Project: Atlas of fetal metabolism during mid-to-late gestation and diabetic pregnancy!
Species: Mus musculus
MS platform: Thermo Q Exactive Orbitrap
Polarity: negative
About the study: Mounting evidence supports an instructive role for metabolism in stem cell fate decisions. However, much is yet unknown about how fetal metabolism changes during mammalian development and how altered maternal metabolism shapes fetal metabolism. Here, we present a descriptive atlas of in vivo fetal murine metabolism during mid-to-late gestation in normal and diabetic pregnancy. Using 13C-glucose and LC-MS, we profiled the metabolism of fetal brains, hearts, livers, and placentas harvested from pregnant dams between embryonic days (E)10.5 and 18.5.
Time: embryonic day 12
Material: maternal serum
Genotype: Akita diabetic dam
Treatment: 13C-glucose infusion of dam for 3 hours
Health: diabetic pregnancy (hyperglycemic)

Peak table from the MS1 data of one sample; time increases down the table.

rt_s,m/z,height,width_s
996,166.9484,1.9e5,19
996,601.8019,1.9e5,27
996,400.7756,1.8e5,20
996,122.9593,1.8e5,30
996,188.9024,1.8e5,23
996,184.9383,1.6e5,23
996,150.9608,1.5e5,23
996,228.8836,1.5e5,20
996,802.7365,1.5e5,24
996,332.8994,1.5e5,20
996,270.9776,1.4e5,23
996,140.9312,1.4e5,16
996,100.9975,1.4e5,29
996,202.9510,1.4e5,23
996,166.8971,1.4e5,20
996,183.0234,1.3e5,20
996,162.9020,1.2e5,20
996,84.9891,1.2e5,16
996,568.8297,1.2e5,13
996,182.9347,1.1e5,27
996,100.9884,1.1e5,26
996,315.4001,1.1e5,20
996,91.6373,1.0e5,13
996,296.9178,1.0e5,20
996,643.7932,9.9e4,20
996,206.8674,9.0e4,20
996,438.8634,8.7e4,13
996,321.9131,7.9e4,16
996,91.6360,7.0e4,17
996,655.2856,5.8e4,27
996,149.9769,5.1e4,16
999,368.3819,6.0e5,16
999,579.8070,5.8e5,27
999,165.9717,5.7e5,22
999,253.9259,5.3e5,19
999,187.9537,4.8e5,26
999,359.8898,3.5e5,16
999,652.7860,3.4e5,16
999,295.4037,3.3e5,16
999,200.9556,3.0e5,33
999,204.9689,2.9e5,23
999,270.9413,2.7e5,19
999,190.9533,2.5e5,19
999,590.8111,2.5e5,16
999,389.8757,2.4e5,16
999,123.9998,2.3e5,33
999,256.9255,2.2e5,19
999,462.8659,2.1e5,16
999,383.8870,1.9e5,13
999,399.8817,1.9e5,16
999,449.8588,1.8e5,16
999,131.9662,1.4e5,23
999,99.0410,1.4e5,26
999,205.0056,1.2e5,20
999,401.0790,1.1e5,16
999,489.8509,1.1e5,16
999,362.8898,1.1e5,16
999,248.9953,1.1e5,16
999,372.8911,1.1e5,20
999,143.0309,1.1e5,29
999,73.7257,1.0e5,13
999,758.7494,9.0e4,13
999,158.9871,8.9e4,16
999,100.2169,8.0e4,13
999,83.7238,7.5e4,13
1002,734.7315,6.1e5,13
1002,188.9119,5.6e5,16
1002,123.0019,4.9e5,29
1002,183.9823,4.0e5,22
1002,101.0111,3.7e5,29
1002,356.3731,3.3e5,13
1002,188.9449,3.1e5,23
1002,166.9797,3.0e5,26
1002,228.9400,2.7e5,20
1002,164.9764,2.4e5,26
1002,673.7616,2.1e5,13
1002,166.9344,2.1e5,32
1002,376.3689,1.9e5,13
1002,81.9894,1.9e5,26
1002,294.9158,1.8e5,16
1002,162.9375,1.5e5,16
1002,206.9383,1.2e5,23
1002,140.9820,1.2e5,23
1002,184.9748,1.1e5,23
1002,139.9924,8.5e4,16
1002,290.9309,7.2e4,20
1002,82.9714,7.1e4,13
1005,122.9708,4.8e5,19
1005,302.8892,4.4e5,16
1005,606.7855,2.4e5,13
1005,100.9866,2.3e5,33
1005,122.9569,1.8e5,26
1005,188.9206,1.5e5,23
1009,253.9048,6.0e5,16
1009,660.7148,5.9e5,10
1009,359.8689,4.4e5,16
1009,474.8037,3.5e5,13
1009,622.7588,3.2e5,10
1009,122.9298,2.8e5,29
1009,100.9803,2.6e5,33
1009,204.8777,2.3e5,26
1009,269.8998,2.3e5,13
1009,518.7938,2.0e5,13
1009,350.8927,1.2e5,16
1012,440.8003,6.0e5,13
1012,472.8310,5.6e5,16
1012,610.7169,4.2e5,13
1012,556.7489,3.5e5,13
1012,309.8711,2.9e5,19
1012,375.8426,2.9e5,16
1012,290.8923,2.8e5,22
1012,490.7778,2.8e5,16
1012,100.9576,2.7e5,32
1012,138.9336,2.3e5,13
1012,390.8481,2.1e5,16
1012,146.9847,2.0e5,35
1012,412.8292,1.9e5,13
1012,244.8654,1.5e5,16
1012,182.9213,1.5e5,19
1012,180.9504,1.2e5,26
1012,224.9205,1.2e5,39
1015,269.8788,6.2e5,19
1015,526.7613,5.2e5,16
1015,244.9301,5.0e5,22
1015,366.8672,4.1e5,19
1015,670.6811,3.9e5,10
1015,550.7411,3.6e5,16
1015,648.6988,3.6e5,13
1015,428.8032,3.4e5,16
1015,572.7234,3.4e5,13
1015,510.7869,3.3e5,13
1015,158.9485,3.3e5,22
1015,692.6631,3.2e5,13
1015,626.6905,3.0e5,13
1015,588.6971,2.6e5,13
1015,632.7252,2.6e5,13
1015,116.9528,2.5e5,26
1015,506.7516,2.5e5,16
1015,814.5997,2.3e5,13
1015,220.8475,2.2e5,26
1015,220.9743,2.0e5,22
1015,610.7425,1.6e5,13
1015,203.9277,1.5e5,16
1015,285.8736,1.4e5,16
1015,199.9559,1.4e5,32
1015,490.8037,1.3e5,13
1018,602.6728,6.1e5,16
1018,520.7267,6.0e5,16
1018,566.7152,3.9e5,16
1018,626.7168,3.9e5,16
1018,664.6728,3.7e5,16
1018,181.9457,3.5e5,19
1018,138.9231,3.3e5,22
1018,686.6549,3.2e5,13
1018,138.9581,3.1e5,19
1018,506.7771,3.1e5,16
1018,702.6290,2.9e5,13
1018,138.9455,2.9e5,16
1018,604.6708,2.8e5,16
1018,708.6368,2.8e5,13
1018,194.9063,2.8e5,19
1018,384.8398,2.3e5,19
1018,325.8448,2.3e5,19
1018,642.6647,2.1e5,13
1018,724.6102,2.1e5,9
1018,224.8820,2.0e5,26
1018,160.9245,1.9e5,36
1018,163.9351,1.9e5,22
1018,138.9827,1.9e5,26
1018,160.9405,1.8e5,16
1018,522.7261,1.8e5,16
1018,588.7610,1.7e5,13
1018,240.8945,1.7e5,22
1018,391.8169,1.6e5,19
1018,666.6710,1.5e5,13
1018,72.9609,1.5e5,26
1018,362.8323,1.2e5,16
1018,704.6905,1.2e5,13
1018,264.8748,1.1e5,16
1018,407.7901,1.1e5,16
1018,182.9949,9.1e4,29
1021,115.9738,5.9e5,32
1021,444.7773,5.7e5,19
1021,116.9443,5.5e5,33
1021,542.7353,5.4e5,19
1021,642.6906,4.7e5,16
1021,203.9068,4.7e5,22
1021,376.8080,4.2e5,19
1021,618.6468,4.1e5,16
1021,116.9622,4.0e5,33
1021,582.6894,3.7e5,16
1021,220.9221,3.6e5,22
1021,536.7008,3.6e5,16
1021,604.7350,3.3e5,16
1021,680.6470,3.0e5,16
1021,220.8746,3.0e5,22
1021,116.9615,2.3e5,26
1021,718.6019,2.3e5,13
1021,544.7331,2.2e5,16
1021,341.8185,2.2e5,16
